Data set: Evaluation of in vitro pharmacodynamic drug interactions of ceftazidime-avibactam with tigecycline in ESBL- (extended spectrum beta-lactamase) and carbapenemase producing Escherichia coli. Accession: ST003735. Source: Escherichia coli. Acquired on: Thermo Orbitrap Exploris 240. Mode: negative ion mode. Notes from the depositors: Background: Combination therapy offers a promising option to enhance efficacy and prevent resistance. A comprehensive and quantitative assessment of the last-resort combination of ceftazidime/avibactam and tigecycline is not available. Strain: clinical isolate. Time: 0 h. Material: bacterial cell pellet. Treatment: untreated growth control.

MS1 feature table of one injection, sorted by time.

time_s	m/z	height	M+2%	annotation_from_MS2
94	714.507	9.2e6	-	PE 34:2, C39H74NO8P [M-H]-
94	716.524	8.5e6	11	PE 34:1, C39H76NO8P [M-H]-
94	227.039	6.5e6	-	C10H11O4S-
94	253.145	5.4e6	-
94	212.006	5.3e6	-
94	115.077	3.5e6	-
94	165.023	3.3e6	-	C5H9O4S-
94	112.986	3.1e6	-
94	742.539	3.0e6	13
95	213.964	2.5e7	-	C7H4NO3S2-
95	207.012	2.5e7	3	C10H7O3S-
95	185.028	2.4e7	-	C8H9O3S-
95	688.492	2.1e7	7
95	248.080	1.9e7	-
95	265.075	1.9e7	3
95	199.007	1.8e7	3
95	242.176	1.6e7	-	C13H24NO3-
95	180.034	1.1e7	4	C5H10NO4S-
95	129.056	9.2e6	-
95	162.903	7.9e6	-
95	481.257	6.1e6	-
95	171.103	5.3e6	-
95	240.045	5.2e6	-
95	164.900	4.8e6	-
95	686.476	4.4e6	-
95	509.289	4.4e6	-
95	221.131	4.2e6	-
95	351.185	4.0e6	-
95	662.477	3.4e6	6
95	660.461	3.3e6	-
95	249.032	3.0e6	-
95	234.044	2.9e6	-
95	199.044	2.8e6	-
95	493.196	2.8e6	-
95	483.273	2.8e6	-
95	255.088	2.7e6	-
95	307.159	2.6e6	-
96	165.056	6.9e6	-
96	125.036	5.7e6	-	C5H5N2O2-
96	478.294	5.3e6	-	LPE 18:1, C23H46NO7P [M-H]-
96	228.161	5.1e6	-	C12H22NO3-
96	450.263	7.8e6	3	LPE 16:1, C21H42NO7P [M-H]-
96	452.279	4.7e6	3
98	181.992	7.6e6	5	C7H4NO3S-
99	187.018	5.8e6	4	C6H7N2O3S-
99	249.136	3.7e6	-
99	111.020	1.2e7	-
99	165.056	6.6e6	-
100	73.030	5.2e6	-
101	171.012	1.8e7	-
102	111.020	6.9e7	-
102	133.992	5.3e6	4	C3H4NO3S-
103	171.012	3.5e7	-
103	73.030	1.3e7	1
103	61.988	2.6e6	-
103	111.020	4.4e7	1
104	180.034	1.5e7	4	C5H10NO4S-
104	60.017	2.7e6	-
105	106.041	7.0e6	-	C5H4N3-
107	73.030	1.1e7	-
109	171.012	1.2e8	-
111	60.017	2.8e6	-
111	171.012	1.8e8	4
112	73.030	4.1e6	-
113	106.041	4.8e6	-	C5H4N3-
113	60.017	3.0e6	-
114	73.030	2.6e6	-
116	60.017	2.7e6	-
121	60.017	2.6e6	-
122	106.041	4.0e6	-	C5H4N3-
123	60.017	2.8e6	-
125	61.988	2.7e6	-
129	124.992	1.2e7	5
136	61.988	3.0e6	-
136	60.017	2.7e6	-
137	106.041	8.6e6	-	C5H4N3-
138	61.988	3.3e6	-
139	60.017	2.6e6	-
140	60.017	2.7e6	-
141	61.988	3.2e6	-
145	82.954	1.2e7	-
146	82.954	1.3e7	-
146	60.017	2.6e6	-
147	82.954	1.3e7	-
147	84.951	4.3e6	-
149	133.992	2.9e6	-
149	60.017	2.7e6	-
152	133.992	1.1e7	5
155	60.017	2.7e6	-
156	60.017	2.7e6	-
158	61.988	2.9e6	-
161	60.017	2.7e6	-
162	135.031	4.7e6	-	C5H3N4O-
162	61.988	3.1e6	-
166	61.988	3.2e6	-
166	60.017	2.8e6	-
167	135.031	1.1e7	1	C5H3N4O-
169	60.017	2.7e6	-
169	61.988	4.0e6	-
171	136.992	2.8e6	5	C3H5O4S-
